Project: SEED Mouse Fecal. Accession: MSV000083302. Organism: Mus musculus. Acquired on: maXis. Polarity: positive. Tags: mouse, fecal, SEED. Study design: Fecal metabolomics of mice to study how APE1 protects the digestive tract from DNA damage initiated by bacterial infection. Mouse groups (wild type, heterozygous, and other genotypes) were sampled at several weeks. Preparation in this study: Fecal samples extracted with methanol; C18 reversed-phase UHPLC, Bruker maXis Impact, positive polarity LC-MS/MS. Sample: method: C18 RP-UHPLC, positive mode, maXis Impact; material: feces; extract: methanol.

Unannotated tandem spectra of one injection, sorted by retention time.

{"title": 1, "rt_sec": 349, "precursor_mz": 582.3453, "mz": [146.060,192.066,174.055,147.063,193.070,175.059,355.264,128.049,356.268,337.252], "relInt": [999,554,528,95,87,70,64,49,23,23]}

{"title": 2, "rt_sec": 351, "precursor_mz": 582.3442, "mz": [146.060,192.066,174.055,299.139,355.263,162.054,147.064,579.350,208.062,193.068,127.087,190.049,175.056,580.347,283.022,337.243,356.265,291.156], "relInt": [999,575,439,160,151,133,126,124,118,84,76,74,65,63,50,48,47,45]}

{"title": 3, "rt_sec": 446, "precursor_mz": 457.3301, "mz": [457.329,165.091,123.042,137.058,321.280,161.094,197.076,209.076,165.051,237.109,167.072,183.062,193.084,181.085,121.062,166.095,455.334,281.140], "relInt": [999,409,106,81,73,65,57,56,54,53,49,47,47,46,41,40,39,38]}

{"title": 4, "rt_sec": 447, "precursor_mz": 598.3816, "mz": [598.381,123.043,595.290,596.293,237.106,569.883,295.151,569.380,457.328,251.126,595.374,165.088,361.177,99.081,281.136,181.083,403.353,267.119], "relInt": [999,66,54,42,36,32,27,26,21,19,18,17,17,17,16,16,16,15]}

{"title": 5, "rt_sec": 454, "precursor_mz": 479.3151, "mz": [479.315,255.119,123.042,327.192,221.118,395.256,251.128,181.084,477.336,137.057,237.112,277.141,165.087,165.054,205.123,191.068,387.336,477.252], "relInt": [999,89,80,65,63,58,56,52,52,51,50,50,47,46,43,39,39,39]}

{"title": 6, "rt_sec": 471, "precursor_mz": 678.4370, "mz": [678.436,123.041,649.434,197.081,137.056,200.951,509.290,255.117,649.931,373.209,675.341,209.080,181.082,675.398,267.117,369.228,435.235,271.117], "relInt": [999,35,28,27,26,26,25,21,19,16,14,14,13,12,11,10,10,10]}

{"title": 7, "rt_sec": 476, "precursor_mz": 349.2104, "mz": [349.209,347.144,293.133,291.158,235.135,347.188], "relInt": [999,86,85,76,55,55]}

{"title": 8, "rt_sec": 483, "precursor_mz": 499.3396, "mz": [499.338,123.041,181.083,237.111,497.270,255.118,223.095,179.067,497.361,137.058,195.098,251.125,179.106,309.166,249.110,209.074,193.083,267.121], "relInt": [999,485,302,197,171,154,153,140,131,129,127,124,124,120,117,111,104,104]}

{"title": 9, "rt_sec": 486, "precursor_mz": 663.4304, "mz": [663.429,661.464,181.082,661.417,634.934,123.043,267.117,311.144,163.074,634.427,325.207,329.156,195.099,197.081,137.058,661.300,661.346,183.062], "relInt": [999,37,29,29,27,22,21,20,19,19,19,19,18,18,16,15,15,15]}

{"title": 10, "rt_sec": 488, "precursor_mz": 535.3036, "mz": [535.303,533.350,123.042,271.113,257.079,137.057,184.889,179.106,305.132,473.361,253.108,255.122,197.075,235.094,492.312,251.124,193.082,181.084], "relInt": [999,119,74,30,28,25,25,22,22,20,20,20,19,19,19,19,18,17]}

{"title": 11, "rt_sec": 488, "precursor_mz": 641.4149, "mz": [641.417,612.411,613.415,237.110,612.914,123.041,209.080,181.086,193.086,639.366,221.113,639.299,197.077,281.133,581.708,125.096,163.074,253.137], "relInt": [999,45,28,28,26,25,21,18,17,17,17,15,15,13,12,11,11,11]}

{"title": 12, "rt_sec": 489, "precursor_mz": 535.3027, "mz": [535.302,533.350,237.111,137.058,255.118,123.042,532.381,184.889,165.051,327.141,193.081,235.122,267.116,277.174,335.146,363.152,293.139,489.250], "relInt": [999,206,159,131,116,107,92,90,88,68,67,64,62,58,58,58,57,57]}

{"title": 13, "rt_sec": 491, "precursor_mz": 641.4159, "mz": [641.416,612.912,612.411,613.414,639.436,123.041,195.100,209.077,323.146,193.080,341.160,639.644,181.083,197.075,329.159,265.104,389.216,331.183], "relInt": [999,52,47,39,37,37,31,28,27,22,22,21,20,19,18,18,18,17]}

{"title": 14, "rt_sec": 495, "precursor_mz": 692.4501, "mz": [692.449,663.445,663.948,351.178,689.427,181.085,123.042,385.184,689.478,123.081,195.099,137.058,197.076,689.355,175.130,689.092,337.159,375.202], "relInt": [999,23,22,14,13,13,12,10,9,9,9,9,9,8,7,7,7,7]}

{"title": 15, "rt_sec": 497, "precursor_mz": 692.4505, "mz": [692.449,663.954,181.082,663.443,689.371,195.099,329.158,664.453,137.057,255.120,197.078,689.503,491.281,123.043,311.143,103.038,295.149,117.092], "relInt": [999,25,22,22,22,20,18,16,15,14,13,13,13,12,11,11,11,11]}

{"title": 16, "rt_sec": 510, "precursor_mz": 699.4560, "mz": [699.454,670.451,137.056,197.076,255.119,670.958,267.118,639.419,181.081,237.108,251.123,271.112,123.041,639.751,341.154,329.154,226.950,193.082], "relInt": [999,29,27,26,24,20,19,18,17,17,17,17,16,16,15,15,14,13]}

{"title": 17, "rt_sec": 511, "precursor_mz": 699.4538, "mz": [699.454,670.451,670.952,123.041,639.414,181.085,237.112,223.090,327.222,323.144,226.951,195.097,697.331,137.057,639.757,265.138,671.454,193.083], "relInt": [999,36,29,27,15,15,15,14,14,13,13,13,13,12,12,12,12,11]}

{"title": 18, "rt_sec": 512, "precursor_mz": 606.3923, "mz": [606.389,200.951,197.077,603.371,123.041,604.403,137.055,181.086,327.222,603.429,221.113,603.701,165.053,209.079,277.168,433.362,603.279,115.072], "relInt": [999,140,75,67,64,49,44,40,39,38,35,35,34,34,33,33,31,30]}

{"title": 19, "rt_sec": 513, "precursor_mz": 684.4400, "mz": [684.438,123.040,137.057,197.077,624.740,681.411,625.075,265.137,267.122,329.157,251.122,253.102,682.406,195.097,182.091,181.080,184.888,681.464], "relInt": [999,89,89,79,63,61,53,50,46,44,42,41,41,40,39,38,37,34]}

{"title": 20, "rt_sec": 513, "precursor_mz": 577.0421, "mz": [577.040,123.041,575.410,197.080,574.358,237.110,515.398,95.084,209.076,574.010,277.108,279.157,574.673,137.057,195.099,431.345,271.115,255.118], "relInt": [999,86,72,61,51,38,38,36,35,35,30,29,29,28,26,26,26,25]}

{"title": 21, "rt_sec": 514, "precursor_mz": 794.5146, "mz": [794.515,791.511,791.836,792.513,792.173,765.510,123.041,181.082,792.845,193.084,766.014,253.103,211.093,209.082,153.052,163.073,115.074,761.488], "relInt": [999,60,54,33,29,21,16,12,10,10,9,9,9,9,8,8,7,7]}

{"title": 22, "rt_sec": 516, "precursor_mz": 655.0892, "mz": [655.088,652.407,652.066,652.182,123.041,595.392,389.248,300.293,652.734,653.064,595.727,211.091,600.399,209.076,195.095,652.681,181.080,651.924], "relInt": [999,75,74,74,50,44,41,38,38,37,36,36,36,35,32,30,29,27]}

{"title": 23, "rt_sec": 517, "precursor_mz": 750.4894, "mz": [750.489,747.474,747.810,748.142,748.481,748.823,721.985,123.041,721.495,375.204,722.489,117.090,295.150,688.115,197.081,297.130,411.194,688.793], "relInt": [999,129,117,91,46,18,16,13,12,12,10,9,9,8,8,7,7,7]}

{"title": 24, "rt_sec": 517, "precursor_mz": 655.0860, "mz": [655.087,652.733,652.061,652.400,653.051,223.095,651.929,652.198,653.397,211.098,237.108,123.040,447.290,600.400,197.078,595.723,563.374,640.406], "relInt": [999,97,91,86,72,66,62,59,47,42,42,38,34,33,31,31,30,30]}

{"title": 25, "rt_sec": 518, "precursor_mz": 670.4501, "mz": [670.449,668.744,123.041,137.056,181.081,237.109,195.096,255.120,668.438,193.082,610.744,177.090,610.398,311.152,295.148,293.135,166.089,223.094], "relInt": [999,33,24,22,18,15,15,14,13,12,11,11,10,10,10,9,9,9]}

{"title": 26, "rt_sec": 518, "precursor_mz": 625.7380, "mz": [623.028,622.025,625.737,624.030,540.003,541.007,477.987,558.012,393.970,622.715,623.382,478.987,475.986,413.973,331.950,559.013,291.938,415.970], "relInt": [999,724,449,199,144,93,92,57,50,50,49,45,42,37,33,31,28,26]}

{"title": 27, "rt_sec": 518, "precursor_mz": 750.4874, "mz": [750.487,747.809,747.477,748.146,748.481,748.811,733.136,123.040,732.801,688.445,195.098,181.081,375.190,721.997,747.605,253.139,271.114,137.053], "relInt": [999,363,350,269,107,65,36,27,23,20,18,15,15,14,14,13,13,12]}

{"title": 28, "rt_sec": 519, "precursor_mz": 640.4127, "mz": [640.413,637.395,637.724,123.044,638.385,638.057,638.705,197.077,195.097,585.385,137.055,209.082,235.093,193.082,165.054,87.044,239.087,221.114], "relInt": [999,76,60,46,41,34,32,32,31,28,27,25,24,21,21,20,20,20]}

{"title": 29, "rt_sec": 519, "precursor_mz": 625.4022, "mz": [622.025,623.029,540.003,625.403,477.986,558.014,475.990,541.005,455.984,393.970], "relInt": [999,235,127,101,50,41,30,30,27,26]}

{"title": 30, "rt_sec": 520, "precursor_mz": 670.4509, "mz": [670.450,123.039,668.742,625.397,237.109,181.083,197.075,137.056,251.121,625.733,235.127,121.060,195.098,193.082,226.952,626.388,267.114,271.114], "relInt": [999,45,44,35,33,32,32,32,31,29,24,24,23,23,23,22,21,21]}

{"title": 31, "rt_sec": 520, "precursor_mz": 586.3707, "mz": [586.370,299.136,123.041,300.141,181.082,197.077,193.085,137.055,121.061,179.102,583.389,237.108,90.977,209.075,295.149,207.098,223.089,255.118], "relInt": [999,491,144,125,81,79,67,57,46,42,40,40,36,35,35,33,33,33]}

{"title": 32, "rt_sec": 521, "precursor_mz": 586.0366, "mz": [586.037,299.137,123.041,300.143,583.404,221.114,279.151,223.092,209.078,566.703,181.081,183.062,197.077,281.135,251.087,193.081,195.096,295.148], "relInt": [999,635,121,78,66,58,52,51,50,45,44,41,40,40,39,39,37,37]}

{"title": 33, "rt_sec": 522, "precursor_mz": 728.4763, "mz": [728.475,703.450,703.784,704.119,704.452,699.473,699.973,237.107,700.468,123.040,685.424,351.175,211.092,311.143,255.115,295.149,197.079,325.167], "relInt": [999,99,87,47,38,29,23,14,14,14,13,13,12,11,10,10,10,10]}

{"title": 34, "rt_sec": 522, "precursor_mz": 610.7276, "mz": [610.728,200.950,123.041,608.371,608.036,608.707,237.109,336.926,193.082,179.068,295.150,137.056,309.127,293.131,181.084,267.121,197.077,221.112], "relInt": [999,114,73,72,56,54,34,33,30,27,24,24,23,23,22,22,22,21]}

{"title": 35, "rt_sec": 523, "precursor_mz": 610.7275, "mz": [610.727,200.952,193.081,255.119,195.097,181.083,137.056,197.078,608.377,336.926,251.124,123.041,253.099,277.141,179.066,309.129,237.107,608.045], "relInt": [999,75,40,35,35,34,34,32,32,31,30,29,29,28,27,27,26,25]}

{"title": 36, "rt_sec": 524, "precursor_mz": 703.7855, "mz": [703.786,700.464,123.041,701.431,699.969,700.976,644.092,195.099,644.423,649.429,701.482,197.078,209.079,701.094,700.753,670.959,702.091,701.373], "relInt": [999,78,67,50,50,50,50,48,47,44,37,36,35,34,33,32,31,30]}

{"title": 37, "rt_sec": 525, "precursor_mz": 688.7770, "mz": [688.776,686.420,686.085,687.088,629.414,123.040,329.152,209.076,630.082,181.083,634.425,137.057,686.761,634.743,197.078,255.121,505.337,283.115], "relInt": [999,66,59,39,37,37,33,31,28,27,27,26,25,25,24,23,22,21]}

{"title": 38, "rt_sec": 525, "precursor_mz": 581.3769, "mz": [581.376,299.138,300.140,123.041,579.031,579.361,295.148,137.055,193.081,121.062,197.077,239.123,164.078,223.092,233.114,253.137,195.095,255.118], "relInt": [999,938,110,47,37,35,32,31,31,30,30,30,29,27,27,25,25,24]}

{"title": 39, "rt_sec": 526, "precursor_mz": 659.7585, "mz": [659.759,657.070,656.732,657.407,657.745,209.075,123.040,137.055,657.352,658.063,329.161,237.103,184.890,313.163,600.387,117.091,181.084,641.173], "relInt": [999,92,66,65,39,31,29,28,24,23,21,21,20,20,18,18,17,16]}

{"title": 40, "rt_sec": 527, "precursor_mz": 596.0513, "mz": [596.052,181.087,184.888,123.041,252.872,197.075,137.057,593.368,311.292,165.049,327.146,295.148,581.111,593.648,255.118,265.136,163.072,329.157], "relInt": [999,156,126,125,102,78,70,65,62,59,59,58,58,57,56,55,54,52]}

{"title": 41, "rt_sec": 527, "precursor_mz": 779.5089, "mz": [779.508,438.284,496.324,467.304,525.350,371.235,313.195,438.792,181.082,525.852,409.267,137.055,175.131,380.241,753.150,612.413,563.378,221.113], "relInt": [999,21,18,13,13,11,11,11,11,11,11,11,10,10,10,9,9,9]}

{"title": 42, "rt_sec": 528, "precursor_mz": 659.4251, "mz": [659.424,656.734,657.406,657.070,123.042,657.739,656.421,137.055,655.936,197.078,209.082,656.344,153.052,656.492,657.334,121.062,282.279,341.154], "relInt": [999,93,71,58,37,33,22,19,18,17,17,17,16,15,15,14,14,14]}

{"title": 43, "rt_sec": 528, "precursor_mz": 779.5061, "mz": [779.508,438.285,467.306,525.350,496.326,409.264,117.090,447.297,438.788,123.042,751.000,750.514,200.951,467.805,753.144,525.850,722.136,752.827], "relInt": [999,40,34,31,29,26,24,24,21,20,19,19,18,17,16,16,15,15]}

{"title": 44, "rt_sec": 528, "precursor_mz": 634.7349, "mz": [634.734,613.045,123.040,329.155,615.730,631.415,181.080,226.951,632.398,631.072,631.751,631.487,193.081,251.124,235.133,294.867,612.724,632.346], "relInt": [999,76,66,59,48,40,38,36,36,36,34,33,32,30,30,28,28,28]}

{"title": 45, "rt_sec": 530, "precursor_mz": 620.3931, "mz": [540.002,620.391,477.989,558.014,475.994,455.985,393.972,331.952,415.970,413.974,541.005,351.955,289.942,457.981,290.924,269.936,291.937,617.473], "relInt": [999,576,303,263,204,189,161,146,132,114,114,85,70,65,48,46,42,40]}

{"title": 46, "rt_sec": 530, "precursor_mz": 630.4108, "mz": [630.408,331.100,627.723,627.382,628.387,123.040,628.708,343.101,628.056,137.056,332.106,181.083,197.077,195.098,251.120,627.451,237.107,255.120], "relInt": [999,226,154,152,142,84,57,56,55,48,46,44,44,39,31,31,31,27]}

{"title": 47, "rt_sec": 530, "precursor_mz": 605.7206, "mz": [605.717,200.952,123.042,603.365,586.045,137.056,255.121,311.145,603.475,193.082,309.117,197.076,209.076,181.083,251.124,347.216,211.093,503.398], "relInt": [999,82,61,54,50,46,46,46,41,38,36,33,31,28,27,26,24,23]}

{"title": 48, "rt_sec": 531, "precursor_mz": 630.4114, "mz": [630.407,627.387,331.101,627.723,628.050,628.385,343.101,123.042,137.057,628.903,253.107,628.708,235.129,181.084,329.154,197.078,628.648,627.446], "relInt": [999,118,91,90,73,72,56,54,41,41,39,35,34,30,30,30,29,27]}

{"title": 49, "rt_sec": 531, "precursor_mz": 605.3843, "mz": [605.384,603.361,123.041,197.075,200.950,309.117,137.055,603.453,183.059,181.081,255.118,586.380,583.370,193.123,311.141,309.167,153.049,179.072], "relInt": [999,158,104,74,62,61,60,49,48,46,42,41,39,36,32,30,29,29]}

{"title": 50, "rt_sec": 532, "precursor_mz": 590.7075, "mz": [590.708,123.041,587.462,181.083,301.145,329.153,197.075,184.887,299.137,252.873,179.066,137.055,237.106,235.133,300.141,209.077,193.081,195.097], "relInt": [999,114,79,74,63,59,59,58,57,51,44,42,37,35,34,34,33,32]}

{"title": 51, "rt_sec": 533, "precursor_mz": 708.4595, "mz": [708.458,705.432,705.768,123.041,706.449,195.096,706.107,648.758,654.083,267.118,137.057,181.083,706.754,209.075,649.097,705.362,239.085,183.062], "relInt": [999,38,32,29,27,23,19,17,15,14,13,13,13,13,12,12,11,11]}

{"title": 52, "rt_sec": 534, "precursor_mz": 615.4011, "mz": [615.400,123.041,181.081,193.080,197.078,209.078,267.120,329.238,329.151,137.056,237.109,613.326,121.059,251.125,179.065,295.153,311.146,195.100], "relInt": [999,58,55,34,34,30,28,27,27,25,24,24,22,22,22,20,19,19]}

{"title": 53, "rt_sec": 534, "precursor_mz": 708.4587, "mz": [708.456,123.042,137.058,255.120,197.078,705.434,706.754,181.083,649.094,648.755,706.463,705.771,293.172,253.102,351.174,661.410,195.096,706.095], "relInt": [999,25,23,22,20,19,19,18,18,16,14,14,14,13,13,13,12,12]}

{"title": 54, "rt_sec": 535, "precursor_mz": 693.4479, "mz": [693.446,691.094,690.756,691.438,123.042,691.754,137.054,197.077,634.093,634.417,639.089,293.172,255.122,195.097,209.078,207.097,223.093,691.386], "relInt": [999,54,46,33,28,28,25,22,21,16,15,15,13,13,12,12,12,11]}

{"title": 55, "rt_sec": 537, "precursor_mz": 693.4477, "mz": [693.449,691.095,691.430,123.042,691.476,690.759,237.107,197.081,267.117,226.949,211.092,221.110,691.758,263.128,313.162,181.081,103.039,179.069], "relInt": [999,52,33,30,30,24,23,21,20,18,17,15,15,13,12,12,11,11]}

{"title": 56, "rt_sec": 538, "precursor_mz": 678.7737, "mz": [678.773,676.421,200.949,676.179,676.083,676.759,665.173,677.088,137.057,675.925,675.506,209.080,197.077,179.066,676.491,237.112,283.113,307.151], "relInt": [999,86,62,57,35,25,23,22,22,22,21,20,19,18,16,15,15,15]}

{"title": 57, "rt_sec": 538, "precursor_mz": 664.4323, "mz": [664.432,661.408,661.745,662.082,662.407,123.041,662.742,137.055,197.077,195.097,329.156,609.405,609.748,200.949,237.108,181.081,252.874,179.069], "relInt": [999,74,71,52,33,33,28,24,22,21,21,20,19,15,14,13,12,12]}

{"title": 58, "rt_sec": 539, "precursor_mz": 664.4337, "mz": [664.431,661.405,661.742,662.082,123.041,662.408,197.078,177.086,209.076,661.502,255.118,662.731,195.099,329.154,193.082,609.401,609.740,179.069], "relInt": [999,56,39,36,30,21,20,18,18,18,18,17,17,14,12,12,12,11]}

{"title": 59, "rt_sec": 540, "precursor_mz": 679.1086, "mz": [679.106,676.429,676.173,677.448,676.681,200.951,123.039,624.088,664.917,197.076,624.420,676.086,675.933,181.079,117.090,677.081,251.124,447.294], "relInt": [999,39,37,35,32,29,24,23,21,20,19,17,16,16,15,15,15,15]}

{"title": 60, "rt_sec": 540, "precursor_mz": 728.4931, "mz": [728.493,725.451,725.119,725.783,724.789,726.792,708.459,708.129,237.108,253.101,726.109,320.864,708.795,710.103,123.040,181.081,329.157,679.111], "relInt": [999,53,46,28,16,15,12,12,11,11,10,10,10,10,10,10,9,8]}

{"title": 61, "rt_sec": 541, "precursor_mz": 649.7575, "mz": [649.756,647.401,648.056,647.723,164.918,647.069,647.472,137.056,123.041,197.075,255.115,181.083,646.732,632.406,195.103,237.105,277.137,193.085], "relInt": [999,44,40,37,36,34,33,22,21,19,18,18,17,14,13,13,13,12]}

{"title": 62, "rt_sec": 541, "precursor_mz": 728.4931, "mz": [728.490,726.784,725.119,123.042,725.447,237.108,137.058,726.438,724.776,725.790,726.106,668.111,311.146,710.445,369.189,329.153,253.103,181.084], "relInt": [999,54,29,28,26,19,16,16,15,14,13,12,11,11,10,10,10,10]}

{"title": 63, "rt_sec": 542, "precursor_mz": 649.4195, "mz": [649.419,164.918,647.717,632.152,647.066,123.042,232.904,142.938,209.076,264.842,646.727,137.058,329.158,647.493,647.308,631.893,195.097,647.394], "relInt": [999,51,35,27,26,26,22,21,20,17,15,15,14,14,13,13,12,12]}

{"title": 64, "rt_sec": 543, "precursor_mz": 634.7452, "mz": [634.743,632.149,632.398,631.897,632.648,633.146,123.041,632.906,632.725,181.082,632.057,197.077,137.056,226.874,133.086,255.117,633.050,237.108], "relInt": [999,109,97,90,58,47,43,41,29,28,27,19,18,18,18,15,15,15]}

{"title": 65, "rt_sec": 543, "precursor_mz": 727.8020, "mz": [727.802,724.780,725.776,726.108,668.443,725.108,725.454,123.040,137.056,710.977,668.102,680.754,707.450,685.437,237.108,673.436,725.383,673.772], "relInt": [999,29,27,21,21,21,18,16,14,11,11,11,11,10,10,9,9,9]}

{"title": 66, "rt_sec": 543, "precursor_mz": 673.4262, "mz": [673.427,649.753,649.419,650.086,200.950,654.414,654.168,195.096,620.400,123.041,137.054,181.081,651.405,193.082,642.908,209.077,650.414,353.189], "relInt": [999,292,278,124,65,45,45,40,40,37,37,30,29,28,28,27,25,25]}

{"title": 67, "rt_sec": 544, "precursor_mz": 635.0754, "mz": [635.076,632.145,632.396,632.648,631.898,621.140,632.898,226.949,633.138,633.445,181.081,620.887,633.485,633.408,193.081,123.039,255.110,237.104], "relInt": [999,204,133,73,63,31,25,24,20,19,19,18,16,15,15,14,14,13]}

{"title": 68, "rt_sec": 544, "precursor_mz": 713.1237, "mz": [713.123,710.711,710.966,710.104,710.449,710.768,711.214,711.454,164.918,711.090,699.706,658.098,195.095,123.040,711.336,237.103,695.760,117.087], "relInt": [999,39,33,30,24,23,22,22,19,18,12,12,11,11,10,10,9,9]}

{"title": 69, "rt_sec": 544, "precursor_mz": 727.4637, "mz": [727.465,123.040,668.102,725.108,668.436,320.860,724.481,724.766,195.097,725.446,253.101,295.149,724.970,237.104,725.763,725.362,710.100,713.124], "relInt": [999,42,23,18,16,16,15,15,15,15,14,13,13,13,11,10,10,10]}

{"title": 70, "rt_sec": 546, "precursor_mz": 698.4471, "mz": [698.446,695.757,695.423,696.418,696.089,696.746,226.945,123.040,554.506,651.399,197.075,181.081,193.080,695.489,137.053,209.075,237.107,195.096], "relInt": [999,51,47,31,29,16,16,15,14,12,12,11,11,10,10,10,9,9]}

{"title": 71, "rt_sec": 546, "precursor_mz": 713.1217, "mz": [713.122,710.967,710.459,710.711,711.432,711.216,710.100,711.092,137.056,710.771,711.505,164.918,232.902,699.707,695.415,253.099,381.180,369.182], "relInt": [999,53,45,38,31,26,19,17,17,16,16,15,14,12,12,11,11,9]}

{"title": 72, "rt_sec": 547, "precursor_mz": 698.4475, "mz": [698.445,695.756,695.423,123.039,696.741,696.098,696.404,211.089,226.945,197.076,193.080,311.137,554.507,651.394,209.077,644.072,181.079,643.429], "relInt": [999,38,33,24,22,21,19,16,14,14,13,12,11,10,10,10,9,9]}

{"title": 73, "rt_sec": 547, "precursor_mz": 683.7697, "mz": [683.770,681.419,681.079,680.749,123.039,681.752,682.073,181.079,137.054,637.059,628.749,666.414,680.171,267.112,193.080,211.090,664.619,636.711], "relInt": [999,58,48,38,24,22,21,17,14,14,13,13,11,10,10,10,10,9]}

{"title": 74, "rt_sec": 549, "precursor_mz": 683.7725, "mz": [683.771,681.421,123.039,681.077,137.055,680.428,680.749,237.107,680.175,681.736,629.089,195.096,668.662,668.919,629.729,668.417,181.080,669.418], "relInt": [999,23,22,22,21,20,16,14,14,13,13,12,11,11,11,10,9,9]}
